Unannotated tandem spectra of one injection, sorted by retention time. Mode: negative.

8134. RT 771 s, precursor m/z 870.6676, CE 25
810.6418/99%; 783.5969/81%; 501.3385/51%; 365.3440/100%
361.3122/41%; 335.2959/71%; 333.2817/40%; 305.2489/62%
152.9951/62%; 78.9581/53%

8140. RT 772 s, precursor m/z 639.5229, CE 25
581.9433/100%; 256.0520/94%; 126.1014/92%; 111.9433/82%

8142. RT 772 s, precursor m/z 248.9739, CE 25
248.9740/100%; 112.9849/10%

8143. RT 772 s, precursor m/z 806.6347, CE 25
746.6055/68%; 508.3789/9%; 329.2494/36%; 283.2608/9%
282.2527/15%; 281.2500/11%; 269.2504/39%; 256.2369/6%
255.2335/100%; 241.2182/7%

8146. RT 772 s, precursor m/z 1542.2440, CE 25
755.5864/36%; 754.5814/33%; 729.5648/13%; 697.0768/9%
436.2853/11%; 336.3001/27%; 335.2974/100%; 307.2653/26%
301.9486/16%; 281.2500/47%

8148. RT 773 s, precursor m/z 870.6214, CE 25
810.6450/78%; 783.5870/52%; 501.3376/39%; 365.3424/68%
335.2957/39%; 333.2833/31%; 305.2495/100%; 281.2491/28%
152.9955/40%; 78.9582/29%

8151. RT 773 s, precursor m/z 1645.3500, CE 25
1549.5565/3%; 869.3592/3%; 798.6617/95%; 797.6577/91%
772.8073/5%; 772.6458/91%; 771.6411/100%; 169.0456/3%
168.0428/26%; 78.9581/17%

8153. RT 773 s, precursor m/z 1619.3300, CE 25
1462.5907/3%; 797.6563/7%; 772.6451/80%; 771.6410/100%
168.0425/15%; 144.7998/3%; 86.6599/3%; 86.0961/3%
78.9582/7%; 75.7405/3%

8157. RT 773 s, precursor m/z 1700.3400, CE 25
827.6354/11%; 798.6603/94%; 797.6622/100%; 772.6473/35%
771.6388/43%; 281.2504/24%; 168.0428/21%; 112.9852/12%
112.1828/9%; 78.9582/12%

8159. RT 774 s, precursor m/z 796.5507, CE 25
728.5616/19%; 508.3451/7%; 335.2978/7%; 321.2827/5%
311.2964/34%; 309.2829/8%; 305.2498/100%; 281.2498/48%
168.0436/7%; 140.0117/4%

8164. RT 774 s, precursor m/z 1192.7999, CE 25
1146.7800/88%; 822.6915/31%; 242.9450/21%; 221.0670/43%
179.0562/100%; 161.0451/67%; 143.0344/41%; 113.0238/27%
101.0238/43%; 89.0235/52%

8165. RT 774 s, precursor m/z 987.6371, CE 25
174.9559/100%; 146.9607/28%; 118.9656/3%

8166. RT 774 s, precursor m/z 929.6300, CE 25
850.1483/5%; 652.2852/5%; 590.8696/5%; 301.9049/12%
116.9278/8%; 112.9849/100%; 105.9501/5%; 85.0484/5%

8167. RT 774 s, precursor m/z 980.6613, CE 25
912.8359/5%; 905.8569/4%; 615.3320/4%; 301.9477/9%
129.0562/4%; 119.8859/5%; 112.9849/100%

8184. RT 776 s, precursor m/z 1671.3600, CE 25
858.6822/3%; 798.7914/2%; 798.6609/95%; 797.6575/100%
168.0430/15%; 78.9583/11%

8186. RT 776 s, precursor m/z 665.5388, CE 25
604.2975/83%; 261.5081/76%; 99.4793/100%; 95.6434/72%
84.3424/69%

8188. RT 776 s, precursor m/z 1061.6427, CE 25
826.7235/3%; 588.4970/3%; 294.7856/3%; 284.2440/3%
266.8078/3%; 248.9615/7%; 235.9631/3%; 182.9389/3%
180.9729/5%; 112.9850/100%

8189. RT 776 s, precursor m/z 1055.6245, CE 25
781.3776/3%; 595.0419/3%; 302.9180/3%; 242.9445/16%
174.9560/100%; 146.9612/11%; 116.9666/2%; 77.0849/2%
75.9168/3%

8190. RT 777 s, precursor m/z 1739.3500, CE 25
798.6628/24%; 797.6572/23%; 213.6385/4%; 167.9125/2%
129.5451/2%; 113.9887/2%; 112.9849/100%; 112.2995/3%
112.0541/2%; 78.9586/3%

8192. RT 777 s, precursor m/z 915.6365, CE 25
855.6626/11%; 797.6614/19%; 771.6540/9%; 718.2725/6%
345.7289/5%; 282.2523/12%; 281.2504/10%; 169.0295/5%
136.9305/5%; 102.9561/100%

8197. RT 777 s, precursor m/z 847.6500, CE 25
797.6573/100%; 301.8992/3%; 168.0430/22%; 78.9582/7%

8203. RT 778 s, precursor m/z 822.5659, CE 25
772.6523/19%; 754.5786/42%; 464.3165/11%; 436.2869/5%
337.3131/9%; 335.2971/48%; 307.2651/100%; 305.2505/32%
303.2348/16%; 281.2498/8%

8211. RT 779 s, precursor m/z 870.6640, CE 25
824.6770/12%; 810.6416/87%; 783.5955/19%; 501.3376/15%
365.3425/25%; 335.2976/12%; 333.2815/85%; 305.2497/100%
281.2497/12%; 152.9951/16%

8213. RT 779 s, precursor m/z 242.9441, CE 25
174.9560/100%; 146.9608/28%

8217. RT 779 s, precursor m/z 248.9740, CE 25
248.9741/100%; 180.9729/1%; 180.9126/1%; 112.9849/19%

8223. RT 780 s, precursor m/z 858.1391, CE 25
798.6609/58%; 797.6574/100%; 168.0429/37%; 78.9582/14%

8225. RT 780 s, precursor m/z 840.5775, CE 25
840.5806/3%; 772.5881/38%; 569.8505/3%; 480.3158/6%
335.2975/3%; 309.2809/100%; 305.2504/5%; 283.2647/28%
281.2502/6%; 255.2345/3%

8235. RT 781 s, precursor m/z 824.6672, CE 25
824.6771/100%; 756.5958/43%; 644.6014/25%; 335.2968/76%
308.2698/19%; 307.2651/29%; 168.0430/25%; 119.0345/16%
101.0236/32%; 89.0235/32%

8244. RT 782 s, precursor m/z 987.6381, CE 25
550.4102/2%; 467.6772/2%; 368.8065/3%; 320.0321/2%
312.9036/2%; 301.9032/4%; 174.9559/100%; 146.9610/28%
118.9657/4%; 112.9850/8%

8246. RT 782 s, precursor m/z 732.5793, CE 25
282.2543/4%; 281.2501/4%; 255.2332/17%; 112.9849/100%

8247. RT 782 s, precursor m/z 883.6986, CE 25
823.6719/100%; 701.4515/3%; 304.2380/5%; 303.2351/9%
281.2487/6%; 217.8033/3%; 168.0428/20%; 132.0614/3%
96.9592/3%; 78.9582/6%

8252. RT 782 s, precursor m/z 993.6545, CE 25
947.7215/8%; 797.6565/11%; 189.7888/2%; 180.9724/12%
119.0346/3%; 113.0237/3%; 112.9849/100%; 101.0235/3%
89.0235/5%

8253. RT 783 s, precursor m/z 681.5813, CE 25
506.2676/100%; 153.8929/99%; 126.9424/81%

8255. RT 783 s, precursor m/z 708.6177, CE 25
356.3532/3%; 340.2869/4%; 89.0236/100%

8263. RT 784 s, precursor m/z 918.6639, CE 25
858.6407/58%; 548.4099/16%; 327.2764/7%; 327.2342/100%
304.2379/7%; 303.2344/6%; 301.9064/7%; 283.2438/37%
104.9536/8%; 102.9561/6%

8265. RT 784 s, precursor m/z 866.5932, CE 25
866.5997/6%; 798.6057/54%; 702.2676/3%; 586.7321/4%
337.3123/35%; 309.2811/42%; 281.2495/100%; 253.2183/12%
231.8578/3%; 140.0117/4%

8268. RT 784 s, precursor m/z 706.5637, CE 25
423.1560/4%; 379.8863/4%; 214.7782/3%; 112.9849/100%
87.0081/8%

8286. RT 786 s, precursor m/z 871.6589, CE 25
811.6727/100%; 168.0428/19%; 78.9583/6%

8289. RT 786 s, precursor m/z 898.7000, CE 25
808.6677/3%; 646.6177/3%; 112.9846/7%; 89.0236/100%

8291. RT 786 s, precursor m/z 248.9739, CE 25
248.9741/100%; 112.9849/8%

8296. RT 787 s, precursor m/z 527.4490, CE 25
527.4489/100%; 420.7466/1%; 301.8987/1%

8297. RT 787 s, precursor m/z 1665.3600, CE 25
1481.1237/12%; 809.6737/100%; 808.6684/98%; 647.6228/64%
646.6191/70%; 303.2328/14%; 119.0343/35%; 113.0238/23%
101.0236/40%; 89.0237/49%

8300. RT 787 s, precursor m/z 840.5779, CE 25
772.5911/58%; 337.3119/8%; 311.2974/28%; 309.2813/58%
305.2498/5%; 301.9496/6%; 283.2655/19%; 281.2497/100%
269.2492/6%; 255.2331/6%

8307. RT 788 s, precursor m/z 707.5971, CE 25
395.3988/11%; 241.0521/9%; 217.0294/11%; 215.9589/10%
203.9297/11%; 128.1468/9%; 112.9849/100%

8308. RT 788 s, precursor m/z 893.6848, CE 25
808.6719/61%; 646.6158/64%; 390.9002/33%; 202.9871/42%
119.0339/44%; 118.9654/35%; 118.1580/27%; 89.0235/62%
84.0082/100%; 82.9534/56%

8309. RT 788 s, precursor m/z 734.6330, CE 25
398.1003/3%; 324.7640/3%; 301.9013/5%; 235.9825/3%
200.0135/3%; 89.0236/100%

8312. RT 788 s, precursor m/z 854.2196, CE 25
808.6707/90%; 646.6171/100%; 390.3754/8%; 365.3443/8%
179.0562/19%; 143.0346/9%; 119.0343/38%; 113.0237/27%
101.0237/45%; 89.0236/67%

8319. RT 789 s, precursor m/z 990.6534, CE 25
420.8611/4%; 301.9520/11%; 224.8416/4%; 200.8095/4%
180.9732/10%; 174.9560/60%; 146.9608/16%; 112.9850/100%

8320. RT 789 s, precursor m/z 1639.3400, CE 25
809.6747/80%; 808.6732/100%; 783.6589/99%; 782.6605/89%
647.6310/37%; 620.5927/67%; 301.9026/69%; 119.0347/85%
101.0237/62%; 89.0238/86%

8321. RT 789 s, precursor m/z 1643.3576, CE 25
800.6602/4%; 799.6733/100%; 798.6613/6%; 782.6611/4%
773.6569/14%; 677.6705/3%; 420.2697/3%; 213.5526/9%
168.0431/10%; 78.9584/5%

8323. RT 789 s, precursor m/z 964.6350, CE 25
937.2314/6%; 804.6307/7%; 419.7205/6%; 343.7097/5%
301.9507/7%; 180.9738/10%; 174.9570/16%; 112.9849/100%

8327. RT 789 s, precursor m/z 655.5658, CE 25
566.5018/52%; 451.5115/54%; 301.9475/100%

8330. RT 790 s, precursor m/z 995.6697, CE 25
827.8498/4%; 799.6744/11%; 795.7799/3%; 469.3336/3%
338.1804/3%; 300.0141/3%; 180.9730/13%; 112.9849/100%

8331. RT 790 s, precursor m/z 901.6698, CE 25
841.6523/5%; 773.6603/10%; 367.4189/3%; 255.2355/3%
112.9850/100%; 89.0235/5%

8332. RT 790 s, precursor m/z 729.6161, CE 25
683.6386/10%; 675.0023/8%; 464.3180/9%; 310.2840/16%
309.2812/21%; 282.2533/79%; 281.2487/100%; 84.0082/54%
82.9534/9%; 78.9580/9%

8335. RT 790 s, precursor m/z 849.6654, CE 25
799.6742/69%; 781.5898/8%; 366.3470/28%; 365.3444/30%
334.2837/8%; 333.2810/11%; 304.2370/52%; 303.2341/100%
168.0420/13%; 140.0105/7%

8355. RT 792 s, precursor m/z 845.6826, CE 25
785.6537/100%; 338.3159/10%; 337.3131/13%; 310.2848/11%
309.2811/16%; 281.2495/2%; 168.0429/19%; 78.9583/6%

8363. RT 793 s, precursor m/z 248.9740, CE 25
248.9740/100%; 173.2180/1%; 112.9849/19%

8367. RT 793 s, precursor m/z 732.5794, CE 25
264.8693/3%; 255.2340/11%; 112.9849/100%; 87.0079/7%

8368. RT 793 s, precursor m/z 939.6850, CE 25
879.6638/4%; 811.6691/11%; 306.2531/5%; 305.2507/8%
236.1065/2%; 112.9850/100%

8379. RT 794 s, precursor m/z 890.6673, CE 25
830.6505/27%; 822.6069/11%; 736.8443/4%; 688.6102/4%
520.4149/5%; 339.3284/10%; 327.2770/7%; 327.2344/100%
303.2342/30%; 283.2440/35%

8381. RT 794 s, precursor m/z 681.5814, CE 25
313.9632/47%; 313.0658/45%; 307.8700/51%; 301.9022/100%
272.2023/43%; 205.9321/42%; 205.0937/46%; 144.0219/44%

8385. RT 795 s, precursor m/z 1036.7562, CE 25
990.7502/100%; 301.9470/14%; 179.0563/57%; 161.0452/49%
143.0343/14%; 119.0346/21%; 113.0235/32%; 112.9851/20%
101.0236/44%; 89.0237/43%

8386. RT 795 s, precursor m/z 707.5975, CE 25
655.3547/53%; 454.4738/46%; 336.1711/57%; 301.9042/100%
230.0339/39%; 210.1027/44%; 180.8931/42%; 87.0081/49%

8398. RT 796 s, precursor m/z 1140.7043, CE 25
958.7184/14%; 951.9610/7%; 605.2445/7%; 412.0768/6%
241.2554/7%; 180.9732/12%; 143.8889/6%; 113.0235/8%
112.9851/100%

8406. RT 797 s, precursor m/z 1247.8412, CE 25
1201.8391/100%; 998.7480/23%; 871.1202/17%; 251.8049/16%
174.9550/24%; 123.9000/17%; 119.0350/24%; 113.0238/20%
101.0237/48%; 89.0238/26%

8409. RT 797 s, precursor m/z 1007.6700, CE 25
961.7202/16%; 811.6788/10%; 216.7780/4%; 180.9730/8%
170.1066/4%; 168.0426/5%; 113.0246/4%; 112.9850/100%
101.0237/6%; 89.0235/9%

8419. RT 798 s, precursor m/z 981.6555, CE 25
785.6550/8%; 180.9730/12%; 112.9850/100%

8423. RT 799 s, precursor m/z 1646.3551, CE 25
786.6590/11%; 785.6572/100%; 281.2513/2%; 168.0428/10%
78.9583/6%

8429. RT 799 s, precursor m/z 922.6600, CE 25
862.6711/15%; 488.5104/3%; 357.2780/14%; 357.0331/3%
329.2470/4%; 328.2383/5%; 272.8499/3%; 136.1159/3%
113.9180/3%; 112.9850/100%

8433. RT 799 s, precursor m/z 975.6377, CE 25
174.9560/100%; 146.9608/28%; 118.9652/2%

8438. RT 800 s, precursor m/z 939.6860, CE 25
879.6733/5%; 811.6718/11%; 365.3456/2%; 306.2519/4%
305.2497/6%; 249.2242/2%; 217.1010/3%; 112.9849/100%
80.0436/2%

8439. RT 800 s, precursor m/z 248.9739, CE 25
248.9740/100%; 194.2255/1%; 180.9734/1%; 180.9122/1%
112.9850/18%

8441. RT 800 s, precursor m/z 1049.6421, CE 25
980.1546/3%; 537.5817/3%; 508.0875/3%; 301.9447/5%
265.2664/3%; 248.9604/8%; 180.9724/12%; 112.9849/100%
107.8518/3%; 92.9890/2%

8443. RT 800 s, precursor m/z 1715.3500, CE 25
1159.5842/3%; 786.6579/16%; 785.6595/22%; 623.6146/3%
452.1225/3%; 341.9536/3%; 143.4149/3%; 140.1040/3%
112.9849/100%; 88.3588/3%

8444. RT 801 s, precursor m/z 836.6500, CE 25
836.6451/8%; 786.6619/100%; 768.5966/19%; 363.3276/19%
335.2970/22%; 321.2810/37%; 303.2335/6%; 291.2357/6%
168.0426/18%; 78.9583/10%

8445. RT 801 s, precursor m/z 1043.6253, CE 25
654.2557/2%; 425.6661/2%; 297.9814/2%; 242.9432/11%
217.7974/4%; 208.0060/2%; 174.9559/100%; 146.9608/10%
112.0746/2%

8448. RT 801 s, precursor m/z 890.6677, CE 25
830.6469/39%; 786.6595/11%; 735.3543/6%; 502.4050/7%
327.2339/100%; 301.8912/6%; 297.7466/6%; 283.2441/41%
259.1379/7%; 89.0238/14%

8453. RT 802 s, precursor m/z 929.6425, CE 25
785.6575/100%; 168.0428/23%; 128.9594/34%; 112.9851/30%
102.9562/23%

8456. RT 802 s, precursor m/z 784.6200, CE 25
784.6283/27%; 520.3796/7%; 502.3745/3%; 464.3169/4%
337.3127/38%; 335.2952/3%; 309.2808/23%; 281.2497/100%
253.2187/6%; 168.0429/5%

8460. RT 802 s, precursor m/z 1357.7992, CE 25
1175.8154/100%; 1055.3840/21%; 716.4889/24%; 472.2844/22%
167.0957/20%; 138.8644/23%; 113.0238/26%; 112.9851/55%
101.0236/38%

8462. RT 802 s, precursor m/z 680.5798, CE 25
475.9831/100%; 107.9897/75%; 81.4487/91%

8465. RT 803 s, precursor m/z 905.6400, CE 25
903.6611/14%; 785.6538/21%; 275.2053/12%; 273.1155/14%
138.9219/11%; 104.9530/100%; 102.9560/54%

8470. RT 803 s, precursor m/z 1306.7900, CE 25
1176.8457/89%; 631.4717/53%; 551.5087/58%; 448.4450/57%
344.0868/56%; 301.9437/100%; 221.9515/66%; 139.9115/50%
129.9753/64%; 108.9686/58%

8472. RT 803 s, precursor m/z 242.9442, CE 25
174.9560/100%; 146.9609/25%

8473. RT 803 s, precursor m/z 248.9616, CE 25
180.9118/2%; 112.9849/100%

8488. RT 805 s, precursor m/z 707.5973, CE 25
592.5984/97%; 384.4556/85%; 319.1216/94%; 282.3089/94%
112.9851/100%

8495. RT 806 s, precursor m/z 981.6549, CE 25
785.6567/10%; 180.9731/10%; 112.9850/100%

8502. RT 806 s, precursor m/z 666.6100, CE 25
620.6010/100%; 588.5806/5%; 572.5811/3%; 390.3772/8%
362.3446/8%; 301.9523/3%

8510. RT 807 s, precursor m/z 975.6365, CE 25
552.0684/5%; 497.7248/5%; 378.9633/5%; 301.9508/9%
273.8087/5%; 174.9559/100%; 146.9607/29%

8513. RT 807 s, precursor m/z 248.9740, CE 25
248.9739/100%; 180.9116/1%; 112.9849/31%

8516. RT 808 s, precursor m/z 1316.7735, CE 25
1156.7654/19%; 1134.7872/48%; 180.9724/12%; 179.0564/24%
161.0452/23%; 143.0346/11%; 113.0239/9%; 112.9849/100%
101.0239/11%; 89.0235/17%

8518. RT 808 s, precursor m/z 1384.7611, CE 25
1134.8008/16%; 1048.0946/11%; 864.6375/12%; 654.5352/11%
528.0147/11%; 460.9463/9%; 310.3881/9%; 243.0510/10%
180.9726/18%; 112.9850/100%

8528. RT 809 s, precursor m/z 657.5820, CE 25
308.8222/42%; 301.8994/100%; 227.9855/46%; 214.3613/49%
180.7117/52%; 153.5639/41%; 136.6345/43%; 75.3819/43%

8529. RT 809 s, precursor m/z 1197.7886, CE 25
494.6636/98%; 369.8043/100%; 102.7295/93%

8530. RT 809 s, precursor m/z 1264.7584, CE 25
1172.7404/100%; 1134.8035/46%; 994.4825/17%; 342.6671/19%
221.0664/24%; 179.0551/25%; 161.0460/29%; 126.9044/37%

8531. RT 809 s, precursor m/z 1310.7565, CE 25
1172.7451/100%; 1042.8278/50%; 918.6534/45%; 301.9038/83%
164.2094/41%; 76.9601/34%

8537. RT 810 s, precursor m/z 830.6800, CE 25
784.6700/76%; 770.5715/14%; 622.6170/100%; 327.2346/15%
281.2495/51%; 179.0562/12%; 119.0346/32%; 113.0236/23%
101.0236/42%; 89.0235/51%

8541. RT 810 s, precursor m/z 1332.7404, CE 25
1258.8458/39%; 1172.7435/100%; 1134.8118/47%; 1082.1216/31%
913.1281/38%; 720.5778/30%; 321.8480/30%; 301.9560/40%
285.6844/27%

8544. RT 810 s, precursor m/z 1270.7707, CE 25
1156.7717/48%; 1134.7948/100%; 648.6284/34%; 263.0778/35%
179.0558/56%; 161.0449/45%; 143.0345/66%; 113.0235/41%
101.0237/62%; 89.0235/72%

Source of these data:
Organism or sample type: Homo sapiens
MS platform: ABI Sciex 6600 TripleTOF
Genotype: circLARP2 knockout
Material: Cultured cells
Strain: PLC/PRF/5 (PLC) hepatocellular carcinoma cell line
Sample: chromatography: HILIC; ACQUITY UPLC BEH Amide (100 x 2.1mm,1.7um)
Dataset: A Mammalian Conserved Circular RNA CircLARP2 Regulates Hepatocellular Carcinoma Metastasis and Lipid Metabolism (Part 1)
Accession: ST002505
